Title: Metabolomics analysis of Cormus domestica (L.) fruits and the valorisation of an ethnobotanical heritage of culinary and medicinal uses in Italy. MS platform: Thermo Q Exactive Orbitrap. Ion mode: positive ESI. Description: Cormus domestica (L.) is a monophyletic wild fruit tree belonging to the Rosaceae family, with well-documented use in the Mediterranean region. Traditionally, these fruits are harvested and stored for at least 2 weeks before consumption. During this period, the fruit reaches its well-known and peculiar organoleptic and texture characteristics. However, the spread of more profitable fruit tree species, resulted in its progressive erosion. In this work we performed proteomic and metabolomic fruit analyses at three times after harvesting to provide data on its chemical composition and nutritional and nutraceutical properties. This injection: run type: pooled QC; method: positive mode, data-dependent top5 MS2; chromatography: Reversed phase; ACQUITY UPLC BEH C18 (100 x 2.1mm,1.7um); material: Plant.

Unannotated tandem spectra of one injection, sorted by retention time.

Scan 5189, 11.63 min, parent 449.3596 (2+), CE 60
productMz = [723.2519, 581.0438, 449.3594, 309.2037, 207.0290, 179.0339, 158.9642, 136.0154, 119.0130, 90.9768];
i = [15, 14, 1000, 50, 123, 21, 29, 25, 16, 158];

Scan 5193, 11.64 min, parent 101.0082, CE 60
productMz = [69.0699, 59.0493];
i = [302, 1000];

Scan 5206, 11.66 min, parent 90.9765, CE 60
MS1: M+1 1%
productMz = [62.9818, 59.0495];
i = [1000, 182];

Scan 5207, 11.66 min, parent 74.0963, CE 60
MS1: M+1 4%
productMz = [74.0965, 74.0682, 74.0601];
i = [1000, 8, 11];

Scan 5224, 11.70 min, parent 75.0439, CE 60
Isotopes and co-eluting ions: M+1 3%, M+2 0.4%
productMz = [75.0998, 75.0442, 74.9879];
i = [402, 1000, 8];

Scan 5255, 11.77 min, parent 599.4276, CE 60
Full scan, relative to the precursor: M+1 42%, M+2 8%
productMz = [599.4287, 203.0525, 149.8557, 66.6036, 66.5994];
i = [1000, 30, 14, 31, 27];

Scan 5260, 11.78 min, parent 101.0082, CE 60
productMz = [69.0699, 59.0493];
i = [294, 1000];

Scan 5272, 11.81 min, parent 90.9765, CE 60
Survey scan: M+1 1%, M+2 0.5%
productMz = [90.9772, 62.9818];
i = [341, 1000];

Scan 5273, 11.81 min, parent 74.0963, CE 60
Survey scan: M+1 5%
productMz = [74.0965, 74.0681, 74.0601];
i = [1000, 7, 8];

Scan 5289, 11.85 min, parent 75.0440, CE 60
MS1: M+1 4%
productMz = [75.0998, 75.0442, 74.9878];
i = [375, 1000, 9];

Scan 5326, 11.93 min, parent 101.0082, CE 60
productMz = [69.0699, 59.0493];
i = [312, 1000];

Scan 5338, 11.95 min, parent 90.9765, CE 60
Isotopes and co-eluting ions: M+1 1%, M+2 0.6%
productMz = [73.7963, 62.9819, 58.6535, 56.7262];
i = [205, 1000, 217, 186];

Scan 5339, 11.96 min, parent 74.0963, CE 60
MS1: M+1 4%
productMz = [74.0965, 74.0682, 74.0602];
i = [1000, 8, 11];

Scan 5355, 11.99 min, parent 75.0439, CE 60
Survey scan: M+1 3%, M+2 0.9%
productMz = [75.0998, 75.0441, 74.9881];
i = [400, 1000, 7];

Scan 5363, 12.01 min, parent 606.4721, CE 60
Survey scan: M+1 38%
productMz = [60.0810];
i = [1000];

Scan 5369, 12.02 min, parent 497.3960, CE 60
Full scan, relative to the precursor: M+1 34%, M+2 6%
productMz = [497.3973, 204.2148, 157.9787, 142.0428, 102.1217];
i = [1000, 25, 22, 23, 21];

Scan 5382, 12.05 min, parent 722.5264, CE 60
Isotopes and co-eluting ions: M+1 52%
productMz = [60.0809];
i = [1000];

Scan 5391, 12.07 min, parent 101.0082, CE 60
productMz = [69.0699, 59.0493];
i = [304, 1000];

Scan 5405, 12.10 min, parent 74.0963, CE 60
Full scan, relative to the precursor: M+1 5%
productMz = [74.0965, 74.0681, 74.0601];
i = [1000, 6, 10];

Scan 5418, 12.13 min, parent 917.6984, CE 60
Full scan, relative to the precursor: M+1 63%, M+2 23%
productMz = [857.4434, 395.0291, 196.8649, 101.8919, 90.9766, 81.0699, 67.0542];
i = [601, 528, 410, 384, 1000, 502, 580];

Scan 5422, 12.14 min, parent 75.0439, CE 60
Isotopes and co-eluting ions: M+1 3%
productMz = [75.0998, 75.0441, 74.9879];
i = [465, 1000, 10];

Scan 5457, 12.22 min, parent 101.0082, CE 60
productMz = [69.0699, 59.0493];
i = [313, 1000];

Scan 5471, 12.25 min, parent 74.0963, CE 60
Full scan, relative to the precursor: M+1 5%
productMz = [74.0965, 74.0681, 74.0601];
i = [1000, 7, 11];

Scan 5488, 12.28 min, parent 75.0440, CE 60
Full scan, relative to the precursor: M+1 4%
productMz = [75.0998, 75.0441, 74.9878];
i = [447, 1000, 9];

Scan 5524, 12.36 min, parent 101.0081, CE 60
productMz = [69.0699, 59.0493];
i = [309, 1000];

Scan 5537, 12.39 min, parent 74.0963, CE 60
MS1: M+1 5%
productMz = [74.0965, 74.0682, 74.0602];
i = [1000, 6, 9];

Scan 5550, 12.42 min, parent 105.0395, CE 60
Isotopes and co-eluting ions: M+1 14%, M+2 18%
productMz = [95.0494, 77.0082, 73.0649, 55.0545];
i = [156, 107, 1000, 471];

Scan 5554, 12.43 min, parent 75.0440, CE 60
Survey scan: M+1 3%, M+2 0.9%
productMz = [75.0998, 75.0441, 74.9879];
i = [439, 1000, 8];

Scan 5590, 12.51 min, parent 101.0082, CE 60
productMz = [69.0699, 59.0493];
i = [321, 1000];

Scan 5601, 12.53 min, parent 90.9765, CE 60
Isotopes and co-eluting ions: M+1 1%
productMz = [90.9770, 64.0152, 62.9844, 62.9817];
i = [201, 194, 168, 1000];

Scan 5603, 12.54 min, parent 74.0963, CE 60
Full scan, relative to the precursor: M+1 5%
productMz = [74.0965, 74.0681, 74.0601];
i = [1000, 6, 10];

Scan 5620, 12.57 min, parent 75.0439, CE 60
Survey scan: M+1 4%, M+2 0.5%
productMz = [75.0998, 75.0442, 74.9878];
i = [437, 1000, 7];

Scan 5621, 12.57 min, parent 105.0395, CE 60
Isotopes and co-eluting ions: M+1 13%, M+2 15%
productMz = [95.0492, 77.0087, 73.0649, 55.0545];
i = [244, 102, 1000, 443];

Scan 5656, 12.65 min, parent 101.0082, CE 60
productMz = [69.0699, 59.0493];
i = [302, 1000];

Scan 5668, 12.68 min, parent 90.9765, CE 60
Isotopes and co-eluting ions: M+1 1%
productMz = [74.8502, 71.1622, 69.4255, 67.5911, 62.9817, 52.2565];
i = [271, 274, 272, 264, 1000, 234];

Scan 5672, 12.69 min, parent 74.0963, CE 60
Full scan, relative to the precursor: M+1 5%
productMz = [74.0965, 74.0682, 74.0602];
i = [1000, 8, 10];

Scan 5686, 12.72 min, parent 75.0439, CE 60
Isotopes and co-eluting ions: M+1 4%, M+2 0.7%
productMz = [75.0998, 75.0442, 74.9879];
i = [519, 1000, 10];

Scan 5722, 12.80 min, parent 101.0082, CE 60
productMz = [69.0699, 59.0493];
i = [323, 1000];

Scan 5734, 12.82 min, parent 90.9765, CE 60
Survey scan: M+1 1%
productMz = [62.9818, 51.2458];
i = [1000, 243];

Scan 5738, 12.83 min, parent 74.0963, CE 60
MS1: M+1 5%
productMz = [74.0965, 74.0681, 74.0601];
i = [1000, 5, 11];

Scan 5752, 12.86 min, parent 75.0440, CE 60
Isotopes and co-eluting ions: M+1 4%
productMz = [75.0998, 75.0442, 74.9878];
i = [391, 1000, 8];

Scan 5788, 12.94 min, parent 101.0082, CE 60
productMz = [69.0699, 59.0493];
i = [323, 1000];

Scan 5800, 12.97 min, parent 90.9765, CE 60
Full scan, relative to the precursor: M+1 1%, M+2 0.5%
productMz = [62.9818, 59.0492];
i = [1000, 343];

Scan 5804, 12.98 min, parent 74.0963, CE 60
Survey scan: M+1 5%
productMz = [74.0965, 74.0681, 74.0601];
i = [1000, 7, 12];

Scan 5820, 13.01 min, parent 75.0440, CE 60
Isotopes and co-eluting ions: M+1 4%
productMz = [75.0998, 75.0441, 74.9879];
i = [429, 1000, 6];

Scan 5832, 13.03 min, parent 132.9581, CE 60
productMz = [123.0139, 119.0191, 105.0034, 101.0085, 91.0241, 86.9928, 68.9822, 56.9424];
i = [131, 360, 1000, 59, 64, 977, 428, 42];

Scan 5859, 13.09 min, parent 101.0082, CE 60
productMz = [69.0699, 59.0493];
i = [333, 1000];

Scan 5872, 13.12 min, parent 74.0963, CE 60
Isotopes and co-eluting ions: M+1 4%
productMz = [74.0965, 74.0681, 74.0601];
i = [1000, 16, 25];

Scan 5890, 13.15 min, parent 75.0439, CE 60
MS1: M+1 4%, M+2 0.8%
productMz = [75.0998, 75.0441];
i = [126, 1000];

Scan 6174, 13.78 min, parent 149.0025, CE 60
productMz = [125.0026, 121.9662, 120.9806, 111.0233, 102.9703, 97.0077, 84.9597, 78.9970, 62.9291, 56.9650];
i = [135, 442, 86, 205, 216, 407, 1000, 138, 480, 255];

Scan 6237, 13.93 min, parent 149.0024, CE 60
productMz = [125.0026, 121.9663, 111.0234, 102.9704, 97.0077, 84.9598, 78.9971, 65.0386, 62.9291, 56.9650];
i = [185, 441, 241, 197, 521, 1000, 156, 88, 642, 282];

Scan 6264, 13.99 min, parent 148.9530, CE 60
productMz = [125.0027, 121.9663, 111.0234, 102.9704, 97.0077, 84.9598, 78.9971, 65.0386, 62.9292, 56.9650];
i = [211, 428, 291, 199, 578, 1000, 182, 103, 379, 257];

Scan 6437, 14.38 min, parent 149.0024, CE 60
productMz = [125.0027, 121.9663, 111.0234, 102.9704, 97.0077, 84.9598, 78.9971, 65.0386, 62.9291, 56.9650];
i = [250, 312, 368, 191, 792, 1000, 216, 110, 398, 260];

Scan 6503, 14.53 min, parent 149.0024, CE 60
productMz = [125.0027, 121.9662, 111.0234, 102.9704, 97.0077, 84.9598, 78.9971, 65.0386, 62.9291, 56.9650];
i = [205, 253, 332, 203, 574, 1000, 198, 85, 299, 281];
